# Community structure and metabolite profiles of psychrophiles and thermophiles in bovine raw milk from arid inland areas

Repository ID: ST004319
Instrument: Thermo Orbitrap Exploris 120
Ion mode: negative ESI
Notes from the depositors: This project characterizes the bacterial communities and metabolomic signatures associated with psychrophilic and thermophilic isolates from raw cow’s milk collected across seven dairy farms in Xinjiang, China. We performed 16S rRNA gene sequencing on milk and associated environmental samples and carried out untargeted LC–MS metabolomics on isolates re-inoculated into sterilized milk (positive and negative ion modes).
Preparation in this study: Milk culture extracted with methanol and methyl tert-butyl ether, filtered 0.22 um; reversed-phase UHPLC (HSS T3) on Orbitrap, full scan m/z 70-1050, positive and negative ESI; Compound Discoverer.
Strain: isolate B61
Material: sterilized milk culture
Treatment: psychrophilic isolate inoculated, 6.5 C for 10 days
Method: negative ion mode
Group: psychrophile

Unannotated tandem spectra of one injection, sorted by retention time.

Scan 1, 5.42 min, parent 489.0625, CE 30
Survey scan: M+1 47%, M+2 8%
LARGE (10-100%): 489.0624
SMALL (0-10%): 143.9146

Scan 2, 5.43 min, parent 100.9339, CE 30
LARGE (10-100%): 100.9339
SMALL (0-10%): 57.0348; 59.0140; 73.0297

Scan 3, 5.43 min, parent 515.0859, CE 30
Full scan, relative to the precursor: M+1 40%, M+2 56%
LARGE (10-100%): 347.0115; 461.0994
SMALL (0-10%): 348.0137

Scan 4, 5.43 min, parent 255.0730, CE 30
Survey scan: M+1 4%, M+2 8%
LARGE (10-100%): 70.5535; 126.1551; 143.3560; 157.6196; 167.7001; 227.4953

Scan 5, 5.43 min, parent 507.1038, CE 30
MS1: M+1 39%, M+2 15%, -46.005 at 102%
LARGE (10-100%): 54.1660; 57.7236; 61.3375; 106.5508; 134.6199; 401.2211; 461.0986

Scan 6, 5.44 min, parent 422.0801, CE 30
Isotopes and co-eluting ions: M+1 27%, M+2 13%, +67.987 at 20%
LARGE (10-100%): 61.9885
SMALL (0-10%): 116.9292

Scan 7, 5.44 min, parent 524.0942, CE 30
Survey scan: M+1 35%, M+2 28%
LARGE (10-100%): 61.9884; 98.9638; 115.9981; 120.9652; 204.0688; 391.2331; 471.9384

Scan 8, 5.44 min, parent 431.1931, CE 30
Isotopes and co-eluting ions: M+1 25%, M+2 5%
LARGE (10-100%): 162.9162; 178.9118; 413.1836; 431.1937
SMALL (0-10%): 75.9774; 109.9603; 116.9284; 128.1732; 177.9050

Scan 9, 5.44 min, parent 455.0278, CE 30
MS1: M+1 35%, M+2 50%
LARGE (10-100%): 280.3465; 391.2361; 409.2458; 419.0533

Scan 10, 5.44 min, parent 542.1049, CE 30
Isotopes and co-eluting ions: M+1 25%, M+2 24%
LARGE (10-100%): 57.6851; 61.9885; 85.4174; 111.1761; 185.6626; 201.2075; 221.9660

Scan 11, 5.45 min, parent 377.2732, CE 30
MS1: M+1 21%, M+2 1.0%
LARGE (10-100%): 75.8858; 116.9287; 145.9222; 232.0394; 335.2381; 358.8464

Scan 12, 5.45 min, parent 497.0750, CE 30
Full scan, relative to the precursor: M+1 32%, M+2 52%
LARGE (10-100%): 110.8487; 119.9871; 176.1090; 247.9153; 325.2097; 461.1003

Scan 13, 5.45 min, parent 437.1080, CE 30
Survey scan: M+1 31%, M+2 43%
LARGE (10-100%): 269.0344
SMALL (0-10%): 270.0361; 287.0461; 401.1307; 419.3657

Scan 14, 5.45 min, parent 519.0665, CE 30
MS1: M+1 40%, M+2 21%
LARGE (10-100%): 60.8987; 144.0060; 349.0115; 414.2462

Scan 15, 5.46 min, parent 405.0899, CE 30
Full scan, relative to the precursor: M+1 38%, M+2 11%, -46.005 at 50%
LARGE (10-100%): 50.0320; 149.0317; 226.9875; 269.0351

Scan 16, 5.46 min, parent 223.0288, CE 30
LARGE (10-100%): 223.0288
SMALL (0-10%): 112.0621; 153.1028

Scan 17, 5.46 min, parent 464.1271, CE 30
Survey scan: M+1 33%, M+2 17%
LARGE (10-100%): 61.9885

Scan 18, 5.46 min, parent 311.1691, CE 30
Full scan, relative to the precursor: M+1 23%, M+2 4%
LARGE (10-100%): 311.1693

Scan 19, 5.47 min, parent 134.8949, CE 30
LARGE (10-100%): 134.8669; 134.8950
SMALL (0-10%): 134.0476; 134.9156; 134.9221; 134.9396; 135.0313; 135.0459

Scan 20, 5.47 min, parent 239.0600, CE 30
LARGE (10-100%): 223.0289; 224.0295
SMALL (0-10%): 91.0221; 225.0263

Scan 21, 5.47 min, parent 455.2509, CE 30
LARGE (10-100%): 63.0723; 96.9332; 391.2364; 409.2476

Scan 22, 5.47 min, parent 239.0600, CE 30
LARGE (10-100%): 223.0287; 224.0292
SMALL (0-10%): 91.0223; 225.0259

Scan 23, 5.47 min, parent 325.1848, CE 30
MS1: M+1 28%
LARGE (10-100%): 325.1849
SMALL (0-10%): 136.8600; 240.8097

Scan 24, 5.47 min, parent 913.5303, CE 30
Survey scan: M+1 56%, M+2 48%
LARGE (10-100%): 710.4596; 752.5046; 877.5530; 878.5540
SMALL (0-10%): 580.3494; 668.4142

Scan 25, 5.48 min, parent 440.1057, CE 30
LARGE (10-100%): 61.9564; 100.0409; 116.9289; 164.8147; 183.1747; 269.0355; 270.0353; 271.0341; 284.2240; 303.0885; 311.1709; 372.8706

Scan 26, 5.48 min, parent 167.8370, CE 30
LARGE (10-100%): 132.8682; 167.8375
SMALL (0-10%): 48.8360; 49.7709; 56.3868; 66.5242; 89.2300; 115.1093; 144.4357; 157.4756

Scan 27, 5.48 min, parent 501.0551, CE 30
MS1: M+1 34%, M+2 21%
LARGE (10-100%): 61.9886; 116.9287; 231.0151; 425.9750; 426.9840; 437.0020; 439.0210; 440.0206; 454.0097; 455.0148; 465.0362; 472.0183; 473.0178; 501.0585
SMALL (0-10%): 232.0171; 442.9801; 463.0995; 483.0460

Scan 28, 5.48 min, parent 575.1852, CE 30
LARGE (10-100%): 173.0465; 274.8811; 275.8806; 388.9663; 389.9718; 406.9776
SMALL (0-10%): 81.8850; 129.0549; 145.9819

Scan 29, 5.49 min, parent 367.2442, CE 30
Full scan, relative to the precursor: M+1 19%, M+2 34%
LARGE (10-100%): 74.3489; 173.6293

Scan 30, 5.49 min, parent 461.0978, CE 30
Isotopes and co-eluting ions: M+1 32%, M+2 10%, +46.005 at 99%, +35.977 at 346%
LARGE (10-100%): 329.0000; 347.0151; 461.0993
SMALL (0-10%): 149.1315; 233.9001

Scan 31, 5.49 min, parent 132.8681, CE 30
LARGE (10-100%): 115.9214; 132.8683
SMALL (0-10%): 66.8952; 77.9873; 100.9345; 111.8973; 124.9327

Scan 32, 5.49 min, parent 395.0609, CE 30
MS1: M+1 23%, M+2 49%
LARGE (10-100%): 59.9159; 78.9595; 98.8725; 116.9291; 127.8311; 144.1743; 152.9966; 226.9884; 269.0336; 293.2493; 311.1696; 349.0135; 359.0860

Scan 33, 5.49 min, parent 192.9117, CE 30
LARGE (10-100%): 68.0523; 130.9293; 174.9011; 192.9116

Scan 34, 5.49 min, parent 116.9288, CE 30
LARGE (10-100%): 116.9288
SMALL (0-10%): 73.0296; 99.9260

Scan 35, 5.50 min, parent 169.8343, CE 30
LARGE (10-100%): 125.0249; 132.8680; 134.8657; 169.8346
SMALL (0-10%): 66.9173; 77.9282

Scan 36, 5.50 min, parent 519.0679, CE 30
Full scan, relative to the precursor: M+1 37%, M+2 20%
LARGE (10-100%): 349.0107; 370.0514; 519.0717
SMALL (0-10%): 78.9200; 116.9292; 231.1757; 355.7044; 444.1402

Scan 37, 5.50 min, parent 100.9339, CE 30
LARGE (10-100%): 100.9339
SMALL (0-10%): 59.0139; 73.0297

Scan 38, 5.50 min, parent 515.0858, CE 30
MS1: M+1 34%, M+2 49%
LARGE (10-100%): 347.0117; 461.1015
SMALL (0-10%): 346.9580; 348.0129

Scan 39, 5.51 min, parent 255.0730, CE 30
LARGE (10-100%): 72.2871; 85.7760; 132.2451; 140.5184; 141.1524

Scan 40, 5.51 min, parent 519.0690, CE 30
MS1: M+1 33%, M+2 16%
LARGE (10-100%): 349.0096; 370.0486; 519.0734
SMALL (0-10%): 116.9286; 311.1664; 347.0125; 348.0128; 350.0106; 351.0079; 371.0532; 462.1000; 463.0926; 464.1075; 475.0885; 484.0462

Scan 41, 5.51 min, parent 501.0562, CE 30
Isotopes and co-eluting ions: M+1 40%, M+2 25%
LARGE (10-100%): 116.9292; 231.0160; 306.3006; 439.0219; 442.9848; 455.0165; 472.0173; 501.0585

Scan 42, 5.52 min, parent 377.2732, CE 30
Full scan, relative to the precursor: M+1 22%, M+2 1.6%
LARGE (10-100%): 60.3626; 72.1574; 90.6351; 116.9288; 149.2769; 248.2399; 356.4726

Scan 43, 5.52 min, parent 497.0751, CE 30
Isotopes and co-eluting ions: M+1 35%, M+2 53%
LARGE (10-100%): 182.7815; 276.7868; 425.6772; 461.1019; 479.3123

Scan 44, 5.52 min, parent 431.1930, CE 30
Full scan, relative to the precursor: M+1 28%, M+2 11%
LARGE (10-100%): 96.9604; 162.9163; 178.9111; 311.1699; 413.1823; 431.1927
SMALL (0-10%): 111.9977; 177.9040; 216.9288; 244.0535

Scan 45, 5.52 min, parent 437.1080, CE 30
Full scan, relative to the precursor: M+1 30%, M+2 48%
LARGE (10-100%): 269.0344; 270.0350
SMALL (0-10%): 269.0713; 287.0435; 311.1690; 401.1342

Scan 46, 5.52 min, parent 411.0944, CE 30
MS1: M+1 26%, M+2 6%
LARGE (10-100%): 99.9262; 347.1323; 411.0944
SMALL (0-10%): 348.1367; 393.2346

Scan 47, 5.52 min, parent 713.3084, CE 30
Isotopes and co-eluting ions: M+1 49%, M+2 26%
LARGE (10-100%): 311.1691
SMALL (0-10%): 312.1718

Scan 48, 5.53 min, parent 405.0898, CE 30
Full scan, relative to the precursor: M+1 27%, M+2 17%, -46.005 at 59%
LARGE (10-100%): 66.0538; 89.0618; 110.0561; 149.0628; 226.9879; 269.0354

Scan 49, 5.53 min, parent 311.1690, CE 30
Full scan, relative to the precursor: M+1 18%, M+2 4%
LARGE (10-100%): 311.1690
SMALL (0-10%): 183.0120

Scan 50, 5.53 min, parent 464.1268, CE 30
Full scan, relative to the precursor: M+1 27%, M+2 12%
LARGE (10-100%): 61.9885
SMALL (0-10%): 51.8454; 117.0645; 126.1815

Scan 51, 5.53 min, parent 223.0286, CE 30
LARGE (10-100%): 223.0288
SMALL (0-10%): 56.8533; 59.0987; 80.4248; 110.8075; 114.4958; 125.8981; 205.7872; 213.2814

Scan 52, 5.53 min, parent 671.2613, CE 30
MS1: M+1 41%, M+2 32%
LARGE (10-100%): 255.2340; 311.1690
SMALL (0-10%): 138.1666; 152.9973; 312.1761

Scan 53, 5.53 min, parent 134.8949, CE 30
LARGE (10-100%): 134.8950
SMALL (0-10%): 134.0476; 134.8671; 134.9160; 134.9220; 134.9393; 135.0315

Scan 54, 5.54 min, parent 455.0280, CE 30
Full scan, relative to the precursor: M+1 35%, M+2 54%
LARGE (10-100%): 116.9290; 168.5526; 189.7292; 391.2352; 409.2453

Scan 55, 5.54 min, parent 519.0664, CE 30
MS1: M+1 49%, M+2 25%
LARGE (10-100%): 140.0422; 336.6844; 348.0132; 349.0098; 350.0109

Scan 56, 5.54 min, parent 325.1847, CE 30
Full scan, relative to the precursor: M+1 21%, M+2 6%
LARGE (10-100%): 325.1849
SMALL (0-10%): 324.1703; 325.0537

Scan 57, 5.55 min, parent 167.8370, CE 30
LARGE (10-100%): 132.8681; 167.8363
SMALL (0-10%): 111.0065; 121.9267

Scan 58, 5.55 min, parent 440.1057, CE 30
LARGE (10-100%): 109.0131; 269.0342; 294.1405; 311.1691; 391.6609

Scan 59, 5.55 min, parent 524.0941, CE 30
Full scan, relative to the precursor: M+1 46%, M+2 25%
LARGE (10-100%): 61.9885; 66.7562; 87.6043; 172.4165; 195.0096; 391.2339

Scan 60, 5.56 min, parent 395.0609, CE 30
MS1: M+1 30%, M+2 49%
LARGE (10-100%): 116.9292; 226.9881; 269.0342; 309.1745; 310.1780; 311.1692
SMALL (0-10%): 61.9884; 152.9958; 192.8349; 249.7814; 309.2157; 349.0093

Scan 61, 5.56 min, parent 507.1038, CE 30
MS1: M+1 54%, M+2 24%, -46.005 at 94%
LARGE (10-100%): 68.8741; 201.5561; 461.0968; 462.1001
SMALL (0-10%): 66.7880; 80.1831; 189.1518; 201.5790

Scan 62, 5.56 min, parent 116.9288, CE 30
LARGE (10-100%): 116.9288
SMALL (0-10%): 73.0297; 99.9259

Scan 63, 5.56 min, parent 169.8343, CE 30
LARGE (10-100%): 125.0248; 132.8685; 134.8657; 169.8349

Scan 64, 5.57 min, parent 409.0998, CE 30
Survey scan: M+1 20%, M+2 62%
LARGE (10-100%): 100.9339; 116.9287; 180.8909; 391.2339
SMALL (0-10%): 159.9816; 300.1098; 376.8758

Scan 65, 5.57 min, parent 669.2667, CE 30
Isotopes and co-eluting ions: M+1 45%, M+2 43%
LARGE (10-100%): 88.6316; 98.7877; 101.8531; 236.3548; 248.4232; 309.1743; 310.1775

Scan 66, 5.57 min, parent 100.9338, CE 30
LARGE (10-100%): 100.9339
SMALL (0-10%): 59.0139; 73.0298

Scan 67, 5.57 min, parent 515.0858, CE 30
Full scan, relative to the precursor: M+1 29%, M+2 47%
LARGE (10-100%): 347.0115; 461.0971
SMALL (0-10%): 346.9580; 348.0125; 469.2076

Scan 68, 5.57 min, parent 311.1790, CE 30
LARGE (10-100%): 96.9602; 293.2128

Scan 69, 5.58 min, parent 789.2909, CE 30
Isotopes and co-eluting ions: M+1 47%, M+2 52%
LARGE (10-100%): 309.1749
SMALL (0-10%): 116.9297; 283.2645

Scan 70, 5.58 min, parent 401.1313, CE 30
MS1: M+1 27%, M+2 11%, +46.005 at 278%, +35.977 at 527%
LARGE (10-100%): 269.0342
SMALL (0-10%): 251.0243; 270.0361

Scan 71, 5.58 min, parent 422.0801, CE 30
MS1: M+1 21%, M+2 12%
LARGE (10-100%): 61.9885
SMALL (0-10%): 309.1749

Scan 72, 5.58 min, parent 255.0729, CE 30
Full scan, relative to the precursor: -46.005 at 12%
LARGE (10-100%): 55.4860; 71.2360; 180.1754; 187.3105; 198.6528; 228.9090

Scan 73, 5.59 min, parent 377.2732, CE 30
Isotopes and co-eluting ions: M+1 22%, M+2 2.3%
LARGE (10-100%): 116.9291; 309.1749
SMALL (0-10%): 55.0833; 148.1773; 310.1782

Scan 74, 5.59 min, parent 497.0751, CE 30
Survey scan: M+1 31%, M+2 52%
LARGE (10-100%): 200.0456; 301.2926; 355.3949; 455.0177; 461.1009
